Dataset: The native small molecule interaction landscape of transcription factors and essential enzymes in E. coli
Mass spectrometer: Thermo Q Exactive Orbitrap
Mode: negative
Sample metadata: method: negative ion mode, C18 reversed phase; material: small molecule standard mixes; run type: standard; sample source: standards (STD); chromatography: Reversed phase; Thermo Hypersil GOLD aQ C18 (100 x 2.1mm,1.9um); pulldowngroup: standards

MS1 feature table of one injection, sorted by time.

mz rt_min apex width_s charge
253.960 0.57 6.3e4 17 -
211.948 0.57 5.7e4 21 -
292.913 0.57 5.5e4 12 -
258.951 0.57 4.5e4 15 -
448.887 0.57 4.4e4 13 -
198.966 0.57 4.2e4 29 -
294.047 0.59 1.1e5 4 -
544.833 0.59 9.8e4 8 -
384.898 0.59 9.1e4 7 -
392.887 0.59 8.4e4 8 -
496.845 0.59 8.0e4 8 -
164.997 0.59 7.8e4 25 -
608.831 0.59 6.9e4 7 -
510.823 0.59 5.8e4 6 -
466.856 0.59 5.6e4 9 -
442.882 0.59 5.1e4 6 -
523.934 0.59 4.7e4 4 -
451.847 0.59 4.6e4 9 -
196.955 0.59 4.2e4 25 -
307.909 0.59 3.6e4 12 -
480.870 0.59 3.5e4 7 -
264.019 0.61 1.1e5 4 -
196.943 0.61 1.1e5 14 -
274.956 0.61 1.1e5 10 -
254.941 0.61 1.0e5 28 -
236.967 0.61 1.0e5 9 -
224.950 0.61 9.0e4 25 -
310.857 0.61 8.2e4 11 -
210.961 0.61 7.2e4 25 -
442.870 0.61 6.2e4 7 -
450.878 0.61 4.9e4 8 -
398.897 0.61 4.7e4 7 -
376.909 0.61 4.6e4 7 -
582.825 0.61 4.3e4 6 -
183.953 0.61 3.6e4 20 -
251.015 0.62 1.1e5 4 -
446.907 0.62 1.1e5 4 -
300.972 0.62 1.1e5 3 -
292.977 0.62 1.1e5 4 -
412.923 0.62 1.0e5 4 -
175.017 0.62 9.5e4 8 -
220.986 0.62 7.3e4 17 -
320.997 0.62 7.0e4 4 -
470.877 0.62 5.8e4 7 -
372.993 0.62 5.0e4 5 -
230.963 0.62 4.2e4 22 -
207.930 0.62 3.9e4 24 -
235.020 0.64 1.1e5 5 -
569.941 0.64 9.6e4 6 -
224.965 0.64 8.7e4 16 -
193.009 0.64 8.4e4 4 -
235.040 0.64 7.9e4 7 -
499.963 0.64 5.9e4 5 -
234.932 0.64 4.1e4 32 -
226.946 0.64 3.2e4 22 -
291.030 0.66 1.1e5 7 -
424.006 0.66 1.0e5 7 -
340.028 0.66 1.0e5 15 -
467.992 0.66 1.0e5 6 -
250.033 0.66 9.9e4 4 -
717.906 0.66 9.8e4 4 -
393.995 0.66 9.6e4 4 -
364.003 0.66 9.3e4 6 -
320.024 0.66 9.1e4 4 -
232.050 0.66 9.0e4 5 -
268.042 0.66 8.3e4 7 -
216.072 0.66 7.8e4 4 -
212.998 0.66 7.3e4 16 -
257.957 0.66 7.2e4 6 -
370.005 0.66 7.2e4 6 -
300.985 0.66 7.1e4 4 -
334.980 0.66 6.8e4 5 -
422.019 0.66 6.3e4 4 -
286.982 0.66 5.7e4 24 -
325.999 0.66 5.0e4 6 -
266.952 0.66 4.9e4 20 -
362.933 0.66 4.7e4 10 -
290.976 0.66 2.8e4 16 -
312.055 0.67 1.1e5 4 -
461.288 0.67 1.1e5 19 -
507.973 0.67 1.0e5 4 -
571.970 0.67 1.0e5 4 -
205.022 0.67 8.1e4 6 -
334.939 0.67 8.0e4 9 -
294.953 0.67 7.9e4 5 -
473.962 0.67 7.7e4 6 -
327.001 0.67 6.4e4 4 -
603.920 0.67 5.4e4 5 -
368.024 0.67 4.4e4 9 -
638.833 0.69 9.8e4 5 -
554.868 0.69 9.0e4 6 -
424.911 0.69 8.6e4 5 -
500.867 0.69 7.9e4 6 -
388.874 0.69 7.2e4 10 -
700.804 0.69 6.9e4 7 -
388.920 0.69 6.8e4 5 -
414.889 0.69 6.4e4 14 -
444.865 0.69 6.4e4 8 -
576.863 0.69 6.0e4 7 -
292.041 0.69 5.2e4 5 -
